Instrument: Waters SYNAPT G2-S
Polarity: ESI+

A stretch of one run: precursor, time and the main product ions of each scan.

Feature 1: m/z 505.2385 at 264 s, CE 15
505.241 <999>,
502.437 <18>,
496.343 <32>,
493.172 <20>,
450.217 <27>,
448.272 <18>,
427.467 <23>,
421.772 <16>,
420.774 <34>,
416.762 <23>,
383.944 <16>,
378.048 <18>,
346.666 <17>,
343.186 <37>,
331.191 <34>,
331.117 <25>,
330.102 <18>,
307.790 <37>,
295.163 <26>,
291.195 <16>,
282.943 <18>,
278.076 <19>,
253.171 <16>,
252.064 <26>,
237.084 <23>,
230.199 <16>,
214.090 <20>,
213.133 <17>,
209.846 <16>,
208.112 <25>,
195.041 <33>,
187.069 <15>,
185.042 <98>,
160.124 <23>,
140.070 <15>,
127.106 <16>

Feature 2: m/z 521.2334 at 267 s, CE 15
521.239 <485>,
521.230 <457>,
465.139 <391>,
435.070 <434>,
387.071 <405>,
373.207 <362>,
347.152 <739>,
346.201 <450>,
345.202 <886>,
345.137 <463>,
343.181 <319>,
330.113 <652>,
326.868 <507>,
293.137 <319>,
288.082 <362>,
287.952 <420>,
287.942 <637>,
281.092 <304>,
255.810 <333>,
239.131 <507>,
239.081 <405>,
226.997 <304>,
222.059 <391>,
212.119 <405>,
209.066 <319>,
203.001 <376>,
199.866 <319>,
198.061 <999>,
189.126 <348>,
178.004 <492>,
149.136 <304>,
133.102 <348>,
132.088 <376>,
128.059 <434>,
127.057 <391>,
119.085 <333>

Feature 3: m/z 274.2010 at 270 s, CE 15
258.098 <379>,
257.192 <218>,
247.088 <253>,
245.078 <299>,
240.961 <207>,
240.831 <379>,
238.822 <471>,
237.033 <482>,
218.083 <218>,
215.128 <230>,
212.070 <999>,
205.995 <482>,
199.146 <241>,
191.945 <230>,
191.924 <298>,
190.217 <299>,
183.118 <344>,
179.795 <241>,
175.090 <402>,
173.061 <241>,
172.863 <287>,
169.099 <218>,
166.050 <207>,
162.090 <310>,
153.084 <344>,
152.064 <310>,
151.921 <896>,
150.912 <310>,
149.908 <333>,
147.118 <379>,
133.913 <620>,
132.906 <344>,
132.053 <827>,
131.107 <356>,
130.054 <802>,
116.063 <218>

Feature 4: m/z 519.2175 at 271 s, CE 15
519.215 <410>,
511.422 <19>,
436.006 <17>,
413.672 <35>,
404.126 <31>,
371.179 <87>,
347.983 <40>,
344.190 <204>,
343.889 <26>,
343.845 <43>,
343.188 <999>,
343.145 <20>,
343.071 <22>,
329.211 <33>,
303.114 <21>,
303.081 <21>,
276.010 <20>,
265.122 <17>,
247.134 <18>,
245.093 <25>,
230.123 <18>,
229.189 <20>,
218.177 <18>,
213.161 <18>,
199.025 <51>,
199.018 <52>,
184.006 <26>,
181.014 <17>,
164.070 <31>,
163.042 <22>,
159.119 <18>,
159.114 <18>,
151.074 <35>,
138.056 <34>,
109.100 <26>,
100.084 <21>

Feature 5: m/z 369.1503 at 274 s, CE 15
369.149 <952>,
280.085 <296>,
265.127 <111>,
265.118 <123>,
265.068 <79>,
243.925 <91>,
224.022 <233>,
217.031 <134>,
210.006 <106>,
206.090 <152>,
199.022 <191>,
196.030 <106>,
195.033 <111>,
194.126 <116>,
194.118 <85>,
193.120 <999>,
193.086 <142>,
181.020 <108>,
164.976 <85>,
157.003 <154>,
155.022 <93>,
155.003 <272>,
154.020 <233>,
152.988 <87>,
143.084 <85>,
140.986 <292>,
139.980 <185>,
138.970 <174>,
136.992 <259>,
128.990 <185>,
128.003 <309>,
115.980 <95>,
111.971 <77>,
110.978 <208>,
109.981 <165>,
108.960 <128>

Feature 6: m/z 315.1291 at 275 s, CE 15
315.130 <999>,
298.087 <348>,
297.117 <473>,
287.201 <334>,
271.212 <640>,
271.196 <348>,
271.069 <501>,
253.189 <278>,
253.131 <441>,
225.164 <418>,
220.998 <404>,
219.034 <514>,
211.152 <459>,
199.148 <292>,
199.044 <289>,
195.092 <292>,
191.036 <404>,
189.859 <390>,
186.982 <571>,
179.082 <431>,
173.094 <278>,
172.111 <330>,
169.102 <348>,
161.124 <334>,
157.105 <320>,
151.894 <473>,
151.074 <501>,
150.117 <625>,
145.103 <682>,
141.070 <584>,
133.102 <543>,
131.085 <320>,
119.086 <445>,
117.071 <275>,
117.057 <376>,
105.070 <557>

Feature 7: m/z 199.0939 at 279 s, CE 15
182.015 <513>,
173.102 <701>,
158.076 <621>,
156.982 <756>,
145.064 <621>,
133.984 <537>,
130.067 <540>,
128.065 <450>,
127.052 <648>,
116.974 <999>,
115.964 <540>,
114.955 <513>,
113.974 <594>,
108.051 <446>,
105.072 <405>

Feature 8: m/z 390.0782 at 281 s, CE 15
384.816 <447>,
384.244 <581>,
382.913 <492>,
381.216 <865>,
368.987 <597>,
356.240 <775>,
355.013 <418>,
353.922 <432>,
348.288 <492>,
335.270 <507>,
331.085 <760>,
325.989 <626>,
322.341 <581>,
319.200 <611>,
309.060 <462>,
303.902 <418>,
293.699 <522>,
291.305 <745>,
279.917 <611>,
261.275 <611>,
258.052 <462>,
252.053 <581>,
246.864 <999>,
233.942 <969>,
233.080 <969>,
229.113 <492>,
223.838 <567>,
214.052 <865>,
203.072 <447>,
202.854 <432>,
182.068 <477>,
166.071 <403>,
152.818 <507>,
133.065 <477>,
131.088 <403>,
100.007 <418>

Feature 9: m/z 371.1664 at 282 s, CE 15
348.768 <295>,
313.937 <190>,
289.833 <228>,
285.084 <200>,
284.879 <238>,
281.102 <209>,
264.005 <218>,
253.959 <304>,
252.059 <371>,
243.928 <190>,
237.112 <228>,
209.927 <295>,
206.883 <219>,
205.121 <257>,
198.151 <219>,
197.124 <219>,
195.132 <181>,
192.027 <285>,
183.943 <247>,
169.085 <285>,
163.073 <200>,
161.049 <200>,
159.117 <238>,
158.925 <171>,
157.097 <190>,
154.022 <485>,
152.118 <342>,
149.098 <999>,
149.093 <267>,
148.086 <209>,
147.997 <257>,
145.101 <323>,
135.115 <187>,
129.115 <171>,
125.027 <179>,
119.920 <342>

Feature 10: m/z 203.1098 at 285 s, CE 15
191.085 <527>,
184.233 <583>,
184.133 <554>,
183.937 <472>,
180.815 <860>,
176.900 <555>,
173.090 <721>,
171.963 <500>,
171.929 <444>,
171.912 <472>,
160.036 <777>,
159.089 <444>,
158.012 <444>,
157.993 <444>,
155.086 <389>,
145.063 <472>,
143.987 <833>,
142.076 <500>,
140.093 <555>,
133.095 <555>,
131.086 <638>,
131.079 <611>,
130.028 <416>,
128.060 <389>,
127.908 <805>,
125.934 <833>,
121.076 <749>,
120.090 <583>,
117.070 <389>,
117.047 <777>,
112.070 <638>,
105.069 <999>

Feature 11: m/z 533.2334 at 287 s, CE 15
533.237 <387>,
520.326 <42>,
513.757 <36>,
503.108 <36>,
472.998 <56>,
454.708 <62>,
415.191 <47>,
386.840 <42>,
366.123 <42>,
363.076 <76>,
361.200 <67>,
359.213 <53>,
358.212 <228>,
357.203 <999>,
356.152 <49>,
328.011 <49>,
318.285 <36>,
313.069 <42>,
268.091 <42>,
267.079 <33>,
261.105 <36>,
250.095 <45>,
242.009 <60>,
229.018 <76>,
214.004 <33>,
213.079 <58>,
199.026 <47>,
196.951 <58>,
189.124 <33>,
175.111 <38>,
167.082 <71>,
152.015 <134>,
151.090 <44>,
147.077 <53>,
140.915 <33>,
121.061 <76>

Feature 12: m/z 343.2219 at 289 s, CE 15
343.223 <999>,
331.917 <153>,
324.230 <153>,
299.170 <148>,
293.971 <120>,
275.852 <136>,
275.108 <136>,
266.130 <123>,
247.882 <140>,
242.826 <120>,
240.891 <103>,
231.870 <107>,
220.251 <99>,
216.903 <103>,
211.042 <111>,
205.175 <132>,
201.812 <103>,
198.913 <99>,
187.149 <136>,
183.077 <107>,
183.036 <111>,
182.117 <268>,
180.060 <120>,
178.916 <227>,
178.163 <153>,
177.184 <115>,
176.007 <140>,
165.111 <140>,
147.809 <120>,
145.012 <153>,
144.102 <110>,
143.089 <99>,
141.130 <107>,
131.089 <206>,
116.095 <107>,
111.006 <120>

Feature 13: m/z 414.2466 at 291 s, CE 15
414.246 <999>,
358.902 <367>,
333.129 <922>,
332.941 <228>,
325.292 <258>,
324.859 <218>,
292.144 <367>,
280.996 <228>,
272.009 <278>,
264.267 <803>,
249.036 <307>,
248.831 <307>,
248.825 <426>,
248.119 <258>,
241.064 <307>,
237.074 <278>,
224.980 <218>,
218.041 <228>,
216.994 <228>,
214.042 <307>,
199.023 <327>,
191.983 <466>,
191.104 <268>,
189.124 <297>,
183.067 <257>,
181.103 <436>,
162.011 <297>,
157.103 <466>,
157.065 <585>,
144.099 <317>,
143.948 <327>,
133.066 <228>,
131.083 <326>,
121.104 <267>,
116.063 <347>,
105.069 <258>

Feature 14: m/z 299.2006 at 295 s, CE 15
284.061 <320>,
273.883 <376>,
265.107 <473>,
256.090 <584>,
255.118 <420>,
255.111 <999>,
253.193 <501>,
240.127 <793>,
235.859 <292>,
228.101 <529>,
227.083 <292>,
224.155 <473>,
218.074 <473>,
217.125 <292>,
213.106 <445>,
197.085 <445>,
192.236 <320>,
189.093 <403>,
185.890 <904>,
185.068 <515>,
183.091 <278>,
182.088 <626>,
168.078 <278>,
162.053 <320>,
159.983 <403>,
158.070 <501>,
145.101 <403>,
144.864 <348>,
143.086 <390>,
142.077 <862>,
138.932 <501>,
137.093 <320>,
131.085 <584>,
119.085 <390>,
109.075 <362>,
105.055 <459>

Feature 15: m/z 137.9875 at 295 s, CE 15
137.060 <999>

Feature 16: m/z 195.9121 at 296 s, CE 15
165.071 <500>,
152.063 <916>,
151.914 <583>,
150.054 <416>,
139.966 <833>,
138.963 <999>,
128.062 <860>,
120.955 <884>,
118.921 <416>,
113.964 <888>,
113.020 <721>,
112.991 <833>

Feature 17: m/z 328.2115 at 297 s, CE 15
328.209 <692>,
301.325 <264>,
298.933 <242>,
297.338 <219>,
289.018 <287>,
277.202 <226>,
272.207 <340>,
267.008 <272>,
265.189 <279>,
253.082 <279>,
252.900 <294>,
250.838 <302>,
246.848 <317>,
243.975 <264>,
237.160 <249>,
234.994 <257>,
234.285 <294>,
232.827 <325>,
227.880 <273>,
227.005 <242>,
210.872 <392>,
209.876 <999>,
209.869 <449>,
208.891 <219>,
208.004 <226>,
196.221 <257>,
182.059 <294>,
165.073 <249>,
160.100 <242>,
154.166 <340>,
149.088 <257>,
148.062 <287>,
144.104 <257>,
144.080 <242>,
137.059 <408>,
125.095 <468>

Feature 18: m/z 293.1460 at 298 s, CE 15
293.148 <284>,
277.151 <345>,
275.731 <247>,
252.862 <234>,
250.905 <222>,
241.251 <197>,
239.035 <469>,
238.246 <395>,
227.953 <321>,
224.092 <308>,
219.090 <197>,
218.904 <629>,
212.866 <173>,
208.987 <308>,
205.047 <481>,
194.927 <481>,
185.134 <185>,
178.009 <210>,
162.130 <259>,
157.101 <234>,
156.044 <296>,
148.989 <530>,
148.913 <321>,
146.990 <209>,
138.981 <518>,
136.993 <271>,
121.978 <456>,
121.027 <321>,
120.087 <271>,
119.087 <999>,
116.931 <369>,
110.974 <185>,
106.065 <222>,
105.069 <592>,
103.053 <296>

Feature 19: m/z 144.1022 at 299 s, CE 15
127.053 <999>

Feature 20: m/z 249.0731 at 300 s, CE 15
239.914 <76>,
235.123 <139>,
216.978 <103>,
215.028 <121>,
213.001 <103>,
195.119 <90>,
193.970 <79>,
193.064 <134>,
190.933 <401>,
189.126 <85>,
186.892 <94>,
183.114 <107>,
182.973 <107>,
181.778 <76>,
176.215 <103>,
174.199 <85>,
168.925 <230>,
168.921 <75>,
167.919 <143>,
167.914 <181>,
151.924 <179>,
151.901 <175>,
150.914 <392>,
149.906 <479>,
149.892 <85>,
148.111 <90>,
143.047 <139>,
133.913 <115>,
133.904 <130>,
132.905 <999>,
130.908 <152>,
130.895 <81>,
121.100 <210>,
120.079 <88>,
116.929 <111>,
112.925 <85>

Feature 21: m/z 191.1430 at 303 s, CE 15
191.146 <749>,
138.067 <365>,
135.044 <288>,
132.904 <557>,
128.065 <378>,
119.082 <304>,
119.048 <807>,
108.054 <615>,
107.050 <999>,
106.073 <288>

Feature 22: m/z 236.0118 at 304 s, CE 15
234.002 <549>,
197.928 <252>,
197.066 <198>,
191.080 <241>,
189.871 <262>,
186.937 <230>,
180.137 <220>,
178.077 <285>,
177.902 <209>,
177.896 <252>,
169.916 <216>,
163.120 <428>,
151.919 <999>,
151.906 <220>,
151.198 <198>,
151.054 <648>,
150.913 <925>,
149.929 <250>,
149.907 <362>,
148.912 <296>,
147.911 <329>,
147.117 <230>,
142.082 <220>,
139.053 <230>,
138.966 <439>,
136.932 <196>,
135.092 <329>,
134.906 <285>,
134.892 <406>,
132.944 <217>,
132.906 <888>,
130.913 <306>,
130.893 <230>,
120.953 <220>,
107.085 <198>,
107.051 <417>

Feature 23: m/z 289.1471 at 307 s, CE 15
272.696 <320>,
272.107 <659>,
255.083 <584>,
246.010 <358>,
243.032 <339>,
232.886 <396>,
231.863 <999>,
229.876 <283>,
229.134 <264>,
220.053 <565>,
217.271 <792>,
215.061 <358>,
211.068 <829>,
211.020 <490>,
204.108 <547>,
196.142 <509>,
195.084 <603>,
182.923 <829>,
172.081 <283>,
160.056 <320>,
158.975 <320>,
155.018 <264>,
147.117 <434>,
145.067 <339>,
140.072 <358>,
133.977 <452>,
114.898 <528>,
111.892 <698>,
107.017 <603>,
105.070 <471>

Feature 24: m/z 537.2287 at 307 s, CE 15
537.229 <105>,
523.198 <55>,
471.165 <67>,
420.913 <84>,
401.041 <48>,
392.046 <60>,
389.243 <112>,
388.193 <53>,
374.699 <98>,
364.126 <65>,
363.213 <65>,
362.203 <165>,
361.896 <88>,
361.199 <999>,
352.793 <60>,
345.205 <153>,
344.667 <53>,
343.188 <540>,
341.031 <77>,
338.273 <62>,
319.059 <74>,
315.102 <60>,
315.047 <60>,
303.150 <108>,
267.171 <47>,
264.816 <74>,
243.218 <48>,
235.149 <77>,
225.130 <48>,
199.059 <77>,
189.077 <91>,
169.100 <81>,
165.092 <48>,
161.086 <58>,
148.012 <77>,
144.100 <105>

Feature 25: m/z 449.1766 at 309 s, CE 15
449.176 <655>,
442.882 <17>,
438.035 <10>,
379.027 <11>,
287.126 <11>,
286.004 <10>,
277.165 <29>,
277.160 <22>,
276.835 <12>,
276.159 <999>,
271.307 <15>,
257.215 <18>,
245.849 <10>,
228.032 <11>,
199.005 <12>,
191.074 <15>,
173.060 <20>,
161.094 <21>,
154.122 <25>,
152.108 <14>,
149.056 <21>,
145.064 <14>,
138.092 <92>,
128.107 <10>,
123.043 <98>,
105.037 <13>

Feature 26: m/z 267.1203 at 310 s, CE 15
267.118 <473>,
256.074 <368>,
248.886 <368>,
247.147 <500>,
228.270 <946>,
223.064 <473>,
209.131 <973>,
200.072 <500>,
195.111 <579>,
192.918 <421>,
192.127 <500>,
192.086 <473>,
172.904 <736>,
165.068 <500>,
162.094 <868>,
161.089 <999>,
156.890 <368>,
152.078 <809>,
152.020 <736>,
151.058 <631>,
149.906 <500>,
148.922 <604>,
147.117 <394>,
140.894 <447>,
135.907 <447>,
135.082 <518>,
115.055 <599>,
110.036 <683>

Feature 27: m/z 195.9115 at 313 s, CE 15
188.881 <435>,
186.022 <337>,
182.111 <713>,
176.075 <317>,
168.096 <633>,
166.071 <277>,
146.943 <317>,
144.946 <297>,
138.064 <475>,
136.955 <376>,
136.948 <356>,
134.947 <758>,
134.940 <999>,
126.975 <297>,
126.005 <673>,
115.055 <530>,
103.041 <416>

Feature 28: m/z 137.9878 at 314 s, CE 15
120.621 <710>,
120.043 <999>

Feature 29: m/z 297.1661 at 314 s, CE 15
257.085 <594>,
253.193 <567>,
250.900 <378>,
241.095 <513>,
221.183 <617>,
220.907 <405>,
209.940 <648>,
209.875 <405>,
206.249 <999>,
196.111 <567>,
194.928 <405>,
188.995 <513>,
188.982 <405>,
179.081 <459>,
179.039 <540>,
176.884 <567>,
174.906 <729>,
170.108 <405>,
170.068 <486>,
167.918 <513>,
165.069 <459>,
164.938 <432>,
156.094 <432>,
156.044 <486>,
155.857 <540>,
155.072 <648>,
151.056 <432>,
150.906 <945>,
149.910 <567>,
145.101 <729>,
132.900 <648>,
131.089 <864>,
129.070 <486>,
117.069 <864>,
115.055 <810>,
113.873 <432>

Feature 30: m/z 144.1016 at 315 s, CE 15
144.102 <999>,
119.053 <414>

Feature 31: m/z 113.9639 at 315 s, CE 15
113.074 <999>

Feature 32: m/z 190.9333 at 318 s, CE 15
135.064 <343>,
131.115 <200>,
130.078 <457>,
122.083 <200>,
121.012 <371>,
107.049 <999>,
105.067 <214>,
103.053 <426>,
100.931 <329>

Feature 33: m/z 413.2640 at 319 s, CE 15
413.261 <999>,
376.054 <326>,
367.172 <510>,
352.248 <387>,
321.038 <326>,
320.838 <428>,
319.928 <489>,
314.848 <632>,
313.122 <347>,
312.801 <326>,
311.840 <510>,
309.109 <489>,
301.142 <795>,
300.198 <364>,
299.132 <408>,
266.837 <326>,
265.826 <571>,
264.801 <489>,
257.031 <489>,
253.042 <489>,
242.924 <530>,
224.125 <652>,
224.034 <795>,
219.172 <550>,
213.087 <367>,
210.159 <387>,
191.112 <367>,
183.951 <816>,
164.887 <938>,
161.135 <387>,
159.936 <673>,
149.977 <408>,
145.062 <591>,
128.064 <367>,
123.077 <999>,
121.063 <408>

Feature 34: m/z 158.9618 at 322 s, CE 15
143.052 <999>,
119.062 <730>

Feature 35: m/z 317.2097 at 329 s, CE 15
311.080 <405>,
301.100 <702>,
299.202 <432>,
285.715 <405>,
255.108 <864>,
253.195 <945>,
243.109 <810>,
236.139 <621>,
228.136 <432>,
227.883 <648>,
224.157 <594>,
219.062 <513>,
216.110 <621>,
216.059 <513>,
209.876 <540>,
189.015 <459>,
188.042 <729>,
172.884 <432>,
172.862 <405>,
172.076 <783>,
166.933 <999>,
163.022 <567>,
161.134 <702>,
160.122 <432>,
155.087 <755>,
146.992 <891>,
145.887 <432>,
144.103 <648>,
143.087 <513>,
140.914 <432>,
125.976 <432>,
124.019 <378>,
119.087 <432>,
116.948 <533>

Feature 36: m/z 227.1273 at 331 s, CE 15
199.031 <550>,
193.101 <367>,
190.932 <425>,
182.062 <571>,
170.040 <285>,
168.082 <489>,
167.918 <285>,
166.074 <693>,
159.071 <285>,
155.014 <326>,
149.906 <387>,
149.085 <489>,
148.903 <306>,
133.900 <306>,
130.912 <999>,
129.070 <347>,
128.062 <428>,
113.964 <387>,
103.055 <354>,
103.050 <410>

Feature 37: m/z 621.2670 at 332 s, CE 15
581.838 <381>,
529.633 <345>,
518.357 <254>,
518.076 <999>,
493.938 <527>,
486.164 <563>,
473.266 <254>,
462.834 <309>,
428.056 <272>,
427.044 <599>,
391.148 <291>,
371.032 <381>,
352.034 <327>,
341.077 <527>,
336.236 <272>,
280.888 <272>,
258.937 <309>,
254.925 <254>,
250.116 <654>,
249.111 <272>,
244.035 <272>,
211.145 <345>,
210.922 <327>,
195.071 <381>,
187.146 <289>,
164.930 <272>,
142.021 <745>

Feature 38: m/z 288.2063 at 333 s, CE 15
288.210 <244>,
285.066 <205>,
269.769 <205>,
267.923 <291>,
251.217 <236>,
249.866 <205>,
236.750 <236>,
236.152 <260>,
228.127 <999>,
225.825 <197>,
215.780 <842>,
215.038 <275>,
215.012 <205>,
211.861 <212>,
201.109 <236>,
200.073 <401>,
195.008 <236>,
194.976 <205>,
193.872 <244>,
183.227 <299>,
180.958 <267>,
170.926 <244>,
169.213 <228>,
164.117 <291>,
155.813 <448>,
153.020 <260>,
152.062 <267>,
148.113 <228>,
146.106 <189>,
145.106 <354>,
144.102 <873>,
130.081 <453>,
127.053 <189>,
122.999 <189>,
118.973 <258>,
104.880 <236>

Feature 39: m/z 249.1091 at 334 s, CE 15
235.092 <77>,
231.075 <86>,
223.082 <137>,
210.937 <90>,
205.199 <94>,
193.034 <124>,
187.827 <77>,
187.110 <77>,
177.121 <137>,
175.014 <146>,
168.927 <94>,
168.069 <107>,
167.915 <334>,
167.042 <116>,
166.932 <103>,
161.094 <189>,
156.082 <133>,
154.079 <120>,
151.923 <249>,
150.916 <99>,
149.907 <999>,
141.067 <86>,
137.059 <94>,
136.113 <171>,
134.919 <81>,
134.898 <116>,
133.903 <227>,
132.905 <615>,
132.055 <77>,
122.951 <189>,
118.068 <154>,
111.081 <81>,
107.966 <90>,
107.072 <99>,
107.049 <102>,
106.982 <94>

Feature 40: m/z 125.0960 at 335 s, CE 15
113.191 <999>
